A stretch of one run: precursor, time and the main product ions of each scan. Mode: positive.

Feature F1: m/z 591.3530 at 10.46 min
214.904 -> I=36
219.180 -> I=27
229.109 -> I=30
252.106 -> I=38
285.827 -> I=28
325.224 -> I=28
366.226 -> I=49
392.251 -> I=100
437.000 -> I=30
476.283 -> I=27
480.787 -> I=29
500.333 -> I=27
547.135 -> I=27
551.334 -> I=52

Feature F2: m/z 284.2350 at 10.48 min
100.972 -> I=27
113.058 -> I=34
172.083 -> I=29
183.125 -> I=41
184.077 -> I=67
201.131 -> I=32
211.155 -> I=52
212.146 -> I=86
226.170 -> I=48
242.118 -> I=33
242.255 -> I=37
254.103 -> I=46
266.190 -> I=100
267.199 -> I=45

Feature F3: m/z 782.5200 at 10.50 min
396.117 -> I=45
467.156 -> I=33
539.338 -> I=33
563.291 -> I=35
592.341 -> I=100
666.338 -> I=33
667.292 -> I=38
668.370 -> I=33
715.360 -> I=35
736.398 -> I=42
738.394 -> I=75
742.423 -> I=38
747.436 -> I=35
780.313 -> I=37

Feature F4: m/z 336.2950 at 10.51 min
81.070 -> I=26
95.086 -> I=100
97.104 -> I=33
105.070 -> I=20
109.103 -> I=31
111.118 -> I=20
119.088 -> I=23
121.104 -> I=34
123.116 -> I=21
133.099 -> I=24
135.115 -> I=24
147.117 -> I=44
320.151 -> I=17
320.166 -> I=50

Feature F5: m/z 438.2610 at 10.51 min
160.079 -> I=69
164.084 -> I=64
173.041 -> I=53
185.114 -> I=49
185.137 -> I=49
198.130 -> I=62
224.156 -> I=100
263.127 -> I=51
312.205 -> I=62
313.181 -> I=76
313.213 -> I=84
379.222 -> I=56
397.135 -> I=89
397.271 -> I=84

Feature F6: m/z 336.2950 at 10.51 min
67.058 -> I=37
81.070 -> I=54
91.052 -> I=35
93.069 -> I=42
93.078 -> I=25
95.085 -> I=100
107.085 -> I=29
109.100 -> I=50
111.080 -> I=28
121.104 -> I=25
133.104 -> I=52
135.117 -> I=29
305.137 -> I=28
320.157 -> I=58

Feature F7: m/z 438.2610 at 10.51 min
109.103 -> I=43
111.005 -> I=43
186.991 -> I=55
208.149 -> I=88
221.894 -> I=51
231.140 -> I=45
295.078 -> I=100
303.140 -> I=51
307.177 -> I=53
357.147 -> I=73
397.131 -> I=76
399.244 -> I=59
403.306 -> I=43
419.237 -> I=51

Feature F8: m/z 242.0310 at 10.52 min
91.057 -> I=70
94.059 -> I=40
114.952 -> I=57
125.082 -> I=31
145.080 -> I=41
153.034 -> I=84
161.107 -> I=47
173.099 -> I=50
185.114 -> I=100
198.062 -> I=31
225.151 -> I=31
227.079 -> I=87
227.103 -> I=31
228.075 -> I=49

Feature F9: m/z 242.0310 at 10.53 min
71.055 -> I=42
114.962 -> I=57
128.072 -> I=19
129.070 -> I=19
146.107 -> I=24
156.041 -> I=16
157.083 -> I=24
184.035 -> I=18
186.122 -> I=19
212.053 -> I=18
215.070 -> I=19
227.077 -> I=100
228.107 -> I=20
240.085 -> I=19

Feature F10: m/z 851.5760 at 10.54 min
533.747 -> I=3
569.124 -> I=3
610.344 -> I=3
641.605 -> I=4
669.347 -> I=3
737.881 -> I=7
741.462 -> I=5
770.902 -> I=3
789.989 -> I=4
811.437 -> I=4
833.922 -> I=7
840.295 -> I=3
849.594 -> I=8
851.564 -> I=100

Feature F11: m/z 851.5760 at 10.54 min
245.157 -> I=2
288.251 -> I=2
522.815 -> I=2
548.961 -> I=2
564.934 -> I=2
682.134 -> I=2
693.444 -> I=2
716.409 -> I=2
729.209 -> I=2
755.396 -> I=2
772.961 -> I=2
810.388 -> I=3
811.030 -> I=2
851.570 -> I=100

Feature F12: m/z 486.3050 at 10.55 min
131.049 -> I=67
159.083 -> I=67
199.107 -> I=96
200.197 -> I=65
227.108 -> I=61
272.125 -> I=84
284.181 -> I=72
303.136 -> I=61
303.194 -> I=63
309.962 -> I=65
431.196 -> I=100
445.227 -> I=83
446.234 -> I=87
477.085 -> I=74

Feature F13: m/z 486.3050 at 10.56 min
87.047 -> I=69
106.069 -> I=75
200.114 -> I=52
213.121 -> I=69
227.111 -> I=96
229.074 -> I=65
229.130 -> I=75
272.130 -> I=63
274.234 -> I=100
276.172 -> I=83
277.195 -> I=81
307.211 -> I=79
362.247 -> I=60
469.339 -> I=90

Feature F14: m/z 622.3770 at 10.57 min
129.073 -> I=72
171.118 -> I=46
303.072 -> I=52
329.118 -> I=100
339.148 -> I=48
354.154 -> I=100
375.720 -> I=50
424.204 -> I=66
435.993 -> I=44
495.235 -> I=44
541.020 -> I=52
565.303 -> I=50
570.319 -> I=60
582.011 -> I=44

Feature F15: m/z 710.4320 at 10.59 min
123.052 -> I=26
127.082 -> I=6
294.706 -> I=13
326.214 -> I=7
525.366 -> I=13
537.288 -> I=12
567.927 -> I=8
578.286 -> I=7
616.185 -> I=16
622.391 -> I=9
624.310 -> I=7
675.291 -> I=10
690.408 -> I=7
710.437 -> I=100

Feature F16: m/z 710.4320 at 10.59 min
177.119 -> I=7
204.112 -> I=4
254.192 -> I=5
442.227 -> I=5
507.720 -> I=5
559.355 -> I=5
609.270 -> I=5
629.985 -> I=5
651.364 -> I=7
665.260 -> I=13
671.336 -> I=5
688.373 -> I=5
701.832 -> I=5
710.436 -> I=100

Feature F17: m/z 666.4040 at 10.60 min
184.072 -> I=16
229.258 -> I=13
281.179 -> I=13
328.164 -> I=15
335.166 -> I=30
353.169 -> I=16
385.176 -> I=12
389.211 -> I=15
418.232 -> I=15
438.099 -> I=18
467.246 -> I=23
507.259 -> I=12
509.783 -> I=16
666.397 -> I=100

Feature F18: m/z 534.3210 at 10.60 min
95.092 -> I=54
138.100 -> I=37
181.001 -> I=39
191.112 -> I=48
252.981 -> I=57
303.250 -> I=41
309.128 -> I=100
327.161 -> I=48
431.171 -> I=44
431.276 -> I=54
439.268 -> I=63
446.161 -> I=39
494.167 -> I=44
497.278 -> I=61

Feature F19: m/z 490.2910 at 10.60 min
105.075 -> I=58
122.071 -> I=53
291.154 -> I=58
319.117 -> I=74
321.102 -> I=63
341.906 -> I=55
349.168 -> I=66
386.245 -> I=66
410.128 -> I=66
412.258 -> I=100
427.312 -> I=55
445.993 -> I=58
449.315 -> I=55
468.293 -> I=58

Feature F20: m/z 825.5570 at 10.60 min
189.159 -> I=3
222.157 -> I=4
239.124 -> I=4
291.118 -> I=3
299.166 -> I=4
332.195 -> I=4
514.672 -> I=6
533.141 -> I=3
547.251 -> I=5
552.199 -> I=4
639.359 -> I=3
689.542 -> I=3
768.011 -> I=5
825.560 -> I=100

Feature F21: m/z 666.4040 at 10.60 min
162.077 -> I=64
173.131 -> I=93
223.896 -> I=100
330.245 -> I=51
337.204 -> I=53
363.079 -> I=47
372.723 -> I=91
420.500 -> I=60
458.112 -> I=80
564.848 -> I=71
581.957 -> I=47
585.936 -> I=56
625.487 -> I=49
626.347 -> I=51

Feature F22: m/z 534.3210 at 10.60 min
80.055 -> I=52
140.115 -> I=68
142.967 -> I=68
169.205 -> I=48
177.140 -> I=52
247.174 -> I=52
304.970 -> I=72
363.802 -> I=90
364.186 -> I=54
442.119 -> I=86
453.797 -> I=100
478.232 -> I=60
487.279 -> I=62
499.381 -> I=54

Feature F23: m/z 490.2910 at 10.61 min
113.132 -> I=55
117.094 -> I=58
137.104 -> I=63
139.117 -> I=71
220.968 -> I=55
291.160 -> I=74
321.240 -> I=71
359.244 -> I=79
367.803 -> I=63
405.113 -> I=58
409.185 -> I=100
449.284 -> I=61
450.303 -> I=71
450.323 -> I=79

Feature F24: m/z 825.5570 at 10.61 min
412.699 -> I=3
422.315 -> I=3
490.081 -> I=3
499.277 -> I=3
537.264 -> I=4
598.245 -> I=3
615.946 -> I=3
634.565 -> I=3
665.369 -> I=4
703.014 -> I=3
716.982 -> I=3
765.201 -> I=4
770.324 -> I=3
825.564 -> I=100

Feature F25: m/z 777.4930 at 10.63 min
550.780 -> I=3
558.155 -> I=10
559.297 -> I=3
607.311 -> I=3
610.177 -> I=5
621.402 -> I=4
626.036 -> I=3
689.415 -> I=7
709.902 -> I=7
717.528 -> I=4
736.881 -> I=3
742.341 -> I=4
743.416 -> I=4
777.500 -> I=100

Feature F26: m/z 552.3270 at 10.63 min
96.928 -> I=19
133.086 -> I=38
170.154 -> I=100
171.155 -> I=14
173.072 -> I=15
227.062 -> I=14
243.159 -> I=19
274.924 -> I=15
336.213 -> I=18
383.390 -> I=19
391.281 -> I=20
461.287 -> I=18
517.270 -> I=18
521.787 -> I=18

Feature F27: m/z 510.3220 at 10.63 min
106.969 -> I=8
168.001 -> I=16
202.042 -> I=8
217.110 -> I=8
252.166 -> I=8
311.299 -> I=100
312.302 -> I=19
312.319 -> I=8
398.000 -> I=17
469.287 -> I=11
469.325 -> I=34
470.238 -> I=8
493.719 -> I=10
510.316 -> I=8

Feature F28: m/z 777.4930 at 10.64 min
169.079 -> I=6
379.175 -> I=7
522.811 -> I=9
582.795 -> I=6
592.186 -> I=7
614.659 -> I=6
636.204 -> I=5
665.919 -> I=6
696.004 -> I=14
701.417 -> I=5
709.457 -> I=6
760.905 -> I=5
768.771 -> I=5
777.497 -> I=100

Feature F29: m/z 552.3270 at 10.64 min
140.068 -> I=22
170.149 -> I=100
170.156 -> I=74
247.091 -> I=30
261.161 -> I=22
276.170 -> I=27
315.023 -> I=29
317.152 -> I=24
322.180 -> I=37
344.953 -> I=30
369.180 -> I=25
463.169 -> I=42
509.331 -> I=23
516.237 -> I=28

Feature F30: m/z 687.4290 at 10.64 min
131.076 -> I=22
287.194 -> I=19
306.240 -> I=22
347.131 -> I=20
363.059 -> I=23
371.022 -> I=21
428.189 -> I=20
501.258 -> I=25
601.303 -> I=20
606.155 -> I=19
621.200 -> I=38
641.363 -> I=23
651.449 -> I=25
687.428 -> I=100

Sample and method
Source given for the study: cover crops
Preparation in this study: Root exudates analyzed by UPLC coupled to Xevo G2-XS Q-TOF mass spectrometer in fast DDA mode.
This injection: material: root exudate
Study: CoverCrop RootExudates LCMS/MS DDA
